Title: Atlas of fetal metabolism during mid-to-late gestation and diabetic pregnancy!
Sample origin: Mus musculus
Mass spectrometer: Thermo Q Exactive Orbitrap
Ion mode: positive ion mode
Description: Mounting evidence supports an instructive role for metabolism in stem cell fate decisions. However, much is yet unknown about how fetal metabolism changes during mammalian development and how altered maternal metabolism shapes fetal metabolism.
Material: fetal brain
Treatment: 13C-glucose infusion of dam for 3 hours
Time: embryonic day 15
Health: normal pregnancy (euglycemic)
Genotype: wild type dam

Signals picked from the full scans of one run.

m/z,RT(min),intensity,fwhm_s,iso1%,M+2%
260.0525,9.70,5.5e4,20,-,-
710.5061,9.70,5.3e4,46,-,-
827.9215,9.70,4.2e4,43,128,-
135.0481,9.70,2.9e4,13,-,-
180.0604,9.70,2.1e4,13,-,-
827.7552,9.70,2.0e4,20,-,-
136.0514,9.70,1.8e4,13,-,-
199.0325,9.70,1.8e4,20,-,-
274.0138,9.70,1.7e4,13,-,-
589.0086,9.70,1.7e4,23,-,-
417.1607,9.70,1.6e4,13,-,-
386.0463,9.70,1.3e4,17,-,-
78.8810,9.70,1.1e4,13,-,-
261.0366,9.76,2.2e5,16,17,-
621.4432,9.76,2.0e5,36,-,-
621.1925,9.76,1.3e5,49,68,-
225.0155,9.76,9.3e4,20,20,-
744.0814,9.76,3.7e4,20,-,-
221.1489,9.76,3.4e4,26,-,-
750.0686,9.76,3.0e4,20,-,-
768.0311,9.76,2.9e4,17,-,-
264.0468,9.76,2.9e4,20,-,-
282.0764,9.76,1.8e4,13,-,-
596.3109,9.76,1.7e4,32,-,-
289.0385,9.76,1.6e4,16,-,-
772.0395,9.76,1.5e4,13,-,-
175.1188,9.76,1.4e4,17,-,-
375.1137,9.81,1.9e5,20,15,-
212.0619,9.81,1.4e5,83,-,-
273.1473,9.81,8.9e4,26,-,-
277.1023,9.81,8.3e4,16,-,-
283.0183,9.81,8.0e4,23,19,-
284.0830,9.81,7.8e4,16,-,-
621.8188,9.81,6.6e4,29,-,-
281.0731,9.81,5.2e4,16,-,-
828.4229,9.81,5.1e4,33,-,-
262.1387,9.81,3.6e4,16,-,-
503.1031,9.81,1.8e4,13,-,-
207.0052,9.81,1.2e4,13,-,-
612.1799,9.87,7.6e4,20,-,-
290.1452,9.87,7.3e4,23,-,-
305.0389,9.87,6.1e4,20,-,-
812.0924,9.87,4.7e4,16,-,-
158.0442,9.87,3.6e4,20,-,-
834.0646,9.87,3.0e4,13,-,-
462.1929,9.87,2.8e4,26,-,-
145.0970,9.87,2.3e4,53,-,-
245.0772,9.87,1.7e4,13,-,-
454.1595,9.87,1.4e4,20,-,-
84.0443,9.87,1.1e4,56,-,-
397.1645,9.87,9.7e3,20,-,-
475.2024,9.92,1.7e5,23,22,-
336.1393,9.92,1.7e5,20,15,-
609.1873,9.92,1.6e5,13,29,-
287.0868,9.92,1.1e5,20,-,-
516.1848,9.92,8.5e4,20,22,-
276.1549,9.92,8.5e4,23,-,-
304.1608,9.92,8.2e4,20,-,-
488.1630,9.92,7.7e4,16,-,-
626.2140,9.92,7.7e4,13,-,-
380.1291,9.92,7.6e4,20,-,-
647.1432,9.92,6.8e4,13,-,-
547.1634,9.92,5.7e4,13,-,-
70.1294,9.92,5.7e4,13,-,-
117.1024,9.92,5.6e4,26,-,-
322.1236,9.92,5.5e4,16,-,-
424.1551,9.92,5.3e4,20,-,-
446.1160,9.92,4.3e4,20,-,-
206.1519,9.92,3.6e4,23,-,-
447.0382,9.92,2.7e4,13,-,-
187.0001,9.92,2.7e4,26,-,-
993.3038,9.92,2.4e4,26,-,-
141.1133,9.92,2.2e4,687,-,-
269.0762,9.92,2.1e4,13,-,-
368.0932,9.92,1.9e4,13,-,-
76.2736,9.92,1.8e4,13,-,-
204.0267,9.92,1.6e4,16,-,-
241.0812,9.92,1.6e4,13,-,-
569.1455,9.92,1.6e4,13,-,-
425.0436,9.92,1.6e4,33,-,-
378.1498,9.92,1.6e4,16,-,-
828.7559,9.92,1.5e4,29,-,-
993.9053,9.92,1.4e4,53,-,-
994.1050,9.92,1.4e4,20,-,-
384.0703,9.92,1.4e4,13,-,-
147.1126,9.97,2.1e5,30,-,-
404.0245,9.97,1.8e5,20,9,-
538.1667,9.97,1.6e5,23,18,-
265.0555,9.97,6.3e4,33,-,-
203.1828,9.97,3.4e4,43,-,-
349.0612,9.97,2.6e4,17,-,-
394.1445,9.97,2.3e4,20,-,-
203.2274,9.97,2.3e4,20,-,-
203.1400,9.97,2.2e4,26,-,-
203.1202,9.97,1.9e4,20,-,-
645.1293,9.97,1.8e4,16,-,-
206.0550,9.97,1.1e4,39,-,-
290.0976,10.03,1.3e5,23,12,-
192.0500,10.03,9.0e4,20,-,-
426.0063,10.03,2.4e4,17,-,-
